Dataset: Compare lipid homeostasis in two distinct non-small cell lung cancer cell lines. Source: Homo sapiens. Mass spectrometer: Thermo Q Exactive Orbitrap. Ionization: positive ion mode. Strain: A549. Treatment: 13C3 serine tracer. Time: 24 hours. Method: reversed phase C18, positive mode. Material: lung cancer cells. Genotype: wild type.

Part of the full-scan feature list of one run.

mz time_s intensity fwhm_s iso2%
1080.7969 521 2.3e5 7 29
247.1325 523 2.5e6 7 -
328.3202 523 2.5e5 6 -
721.5845 523 1.9e5 10 -
401.2079 524 8.5e5 8 -
699.6027 524 8.3e5 12 -
747.4799 524 7.2e5 5 16
467.2373 524 4.6e5 12 -
679.6337 524 2.1e5 12 -
1036.7719 525 3.9e5 6 23
524.4515 525 1.1e6 6 6
527.4022 525 6.5e5 6 -
638.5194 525 1.9e5 5 -
339.2866 529 6.5e5 5 -
505.3891 529 6.2e5 6 -
992.7461 529 5.4e5 6 18
337.2709 529 3.0e5 6 -
480.4253 532 6.6e5 5 -
948.7191 533 9.7e5 6 15
483.3760 533 5.6e5 7 -
395.3877 533 5.1e5 7 -
574.3836 533 4.2e5 7 -
463.3986 533 2.3e5 6 -
401.3407 533 2.0e5 6 -
362.3024 534 2.7e6 6 -
250.1773 534 2.4e6 6 -
244.1903 534 2.1e6 5 -
445.3740 534 1.9e6 6 5
266.1722 534 1.8e6 6 -
552.4017 534 1.4e6 6 7
424.2817 534 1.2e6 6 6
221.1747 534 8.5e5 6 -
270.2422 534 7.9e5 4 -
236.1617 534 6.3e5 6 -
334.3076 534 5.2e5 6 -
211.1690 534 5.1e5 6 -
793.6268 534 3.5e5 4 -
294.1671 534 3.4e5 6 -
264.1566 534 3.3e5 6 -
490.3109 534 3.0e5 5 -
220.1669 534 3.0e5 6 -
222.1826 534 2.6e5 6 -
431.3833 534 2.4e5 6 -
227.1638 534 2.2e5 7 -
771.6448 534 2.1e5 4 -
245.1744 534 2.0e5 5 -
226.1798 535 5.5e5 6 -
306.2760 536 1.8e6 5 -
657.2339 536 9.6e5 6 6
625.5869 536 3.5e5 7 -
927.4587 536 3.2e5 5 -
647.5682 536 2.1e5 7 -
369.3830 538 2.8e6 20 4
461.3620 538 4.5e5 6 -
739.7028 538 3.7e5 6 -
452.8490 538 2.3e5 6 -
635.4961 538 2.2e5 5 -
740.6972 538 1.9e6 6 13
904.6917 538 1.2e6 7 24
663.6390 538 4.8e5 6 -
754.7378 538 3.6e5 7 -
645.6275 538 2.1e5 7 -
719.6030 538 2.0e5 5 -
759.6707 539 1.7e6 7 -
739.5726 539 1.7e6 6 18
774.7068 539 1.5e6 7 13
746.6788 539 5.1e5 5 -
745.6551 539 3.0e5 6 -
805.6037 539 2.9e5 6 -
600.5192 539 2.8e5 303 -
431.2613 540 6.8e5 91 -
384.3246 540 3.3e5 4 -
355.2983 540 2.8e5 6 -
413.3016 540 2.5e5 6 -
436.3985 540 2.1e5 5 -
419.3719 541 4.0e5 6 -
567.2476 541 3.3e5 5 -
426.3060 541 2.6e5 79 -
578.4167 541 2.0e5 9 -
207.0320 542 7.3e5 19 -
377.2677 543 2.4e6 8 -
399.2495 543 2.1e6 9 4
860.6656 543 1.9e6 6 17
441.2627 543 1.1e6 7 -
459.2735 543 1.1e6 7 -
476.3001 543 9.6e5 7 -
497.2293 543 4.5e5 6 -
430.8359 543 2.1e5 3 -
423.3218 543 1.9e5 5 -
401.3403 544 6.3e5 6 -
421.3278 544 3.1e5 8 -
679.6339 544 9.5e5 6 -
385.3455 545 3.0e5 7 -
708.4804 545 2.3e5 5 -
339.3250 546 2.3e6 7 -
267.2676 546 1.1e6 5 -
283.2624 546 1.1e6 8 -
397.2706 546 1.1e6 7 -
721.5840 546 7.4e5 6 -
376.3412 546 5.4e5 5 -
285.2780 546 5.4e5 5 -
367.3351 546 5.1e5 6 -
463.2996 546 4.8e5 6 -
403.2785 546 4.2e5 6 28
681.5922 546 2.8e5 5 -
816.6398 547 2.5e6 7 12
332.2916 547 2.0e6 6 -
265.2520 547 4.8e5 9 -
758.6505 547 3.2e5 5 -
247.2416 547 2.0e5 7 -
293.2832 548 2.2e5 5 -
383.3150 550 2.4e5 10 -
704.5307 551 3.3e5 5 -
772.6141 553 2.8e6 6 11
226.9876 554 2.7e5 144 -
365.3193 554 2.3e5 7 -
702.2130 558 9.7e5 5 47
578.1378 558 6.1e5 5 11
734.4964 558 4.0e5 11 -
644.1669 558 3.0e5 5 -
520.4328 559 2.7e5 6 -
480.4406 560 2.8e5 5 -
841.5070 561 1.5e6 6 14
863.4891 561 6.6e5 6 14
621.4696 561 5.2e5 6 -
1252.7031 561 4.3e5 7 29
536.4070 561 4.0e5 6 -
581.4770 561 3.7e5 6 -
1230.7213 561 3.3e5 7 26
357.2733 561 2.8e5 5 -
885.4709 561 2.7e5 6 -
730.5458 561 2.7e5 7 19
744.5594 561 2.2e5 7 -
823.6573 561 2.0e5 4 -
213.1848 562 2.2e5 6 -
379.2815 563 4.0e5 7 -
560.4046 563 2.6e5 6 -
538.4228 564 6.8e5 6 -
494.3601 566 1.8e6 6 -
358.3077 566 1.3e6 5 -
336.3257 566 1.2e6 5 -
516.3419 566 4.9e5 6 -
319.2992 566 3.0e5 5 -
538.3238 566 2.3e5 5 -
360.3235 567 7.6e5 6 -
365.3194 567 2.5e5 6 -
441.3335 570 6.9e5 6 -
709.6807 571 9.3e5 7 14
751.6313 572 9.2e5 5 14
480.4399 572 4.6e5 5 -
788.6977 572 4.4e5 6 16
520.4326 572 3.7e5 5 -
803.5423 573 2.0e6 4 15
429.2392 573 1.8e6 5 -
495.2684 573 1.0e6 5 9
261.1480 573 4.4e5 5 -
436.3398 573 3.6e5 7 -
577.2711 573 2.2e5 5 -
775.5114 573 2.1e5 7 -
399.3252 574 2.1e5 5 -
324.3253 574 2.0e5 6 -
783.5732 575 1.2e6 4 17
445.2769 575 4.4e5 100 -
409.2703 576 1.8e6 5 5
475.2997 576 7.7e5 5 -
423.2950 576 3.3e5 102 -
721.5844 576 1.9e5 9 -
241.1793 577 2.4e6 5 -
763.6045 577 1.8e6 4 15
388.3415 577 7.1e5 5 -
416.3724 577 4.0e5 5 -
427.3541 581 8.3e5 5 -
387.3616 581 4.3e5 5 -
365.2445 581 3.3e5 5 -
360.2891 581 2.7e5 5 -
343.2627 581 2.2e5 5 -
552.4830 582 2.7e6 6 7
749.5446 583 4.6e5 7 -
401.3406 583 2.3e5 11 -
571.2240 583 2.3e5 4 -
447.4037 584 2.2e5 8 -
256.2268 584 2.0e5 5 -
788.5249 585 8.9e5 5 11
846.4843 585 1.9e5 5 -
568.5295 585 2.5e5 6 -
1049.6346 585 1.9e5 7 -
1027.6526 586 5.2e5 7 19
319.2627 586 4.5e5 6 -
367.3177 586 4.2e5 5 -
722.5329 586 3.0e5 6 -
341.2445 586 2.8e5 5 -
383.3301 587 8.6e5 47 -
580.4332 587 2.8e5 7 -
700.8847 588 1.9e6 5 -
678.9029 588 1.1e6 5 -
711.8756 588 1.1e6 6 -
680.8873 588 8.6e5 6 -
669.8978 588 8.2e5 5 -
689.8938 588 7.1e5 6 -
274.0916 588 6.2e5 10 -
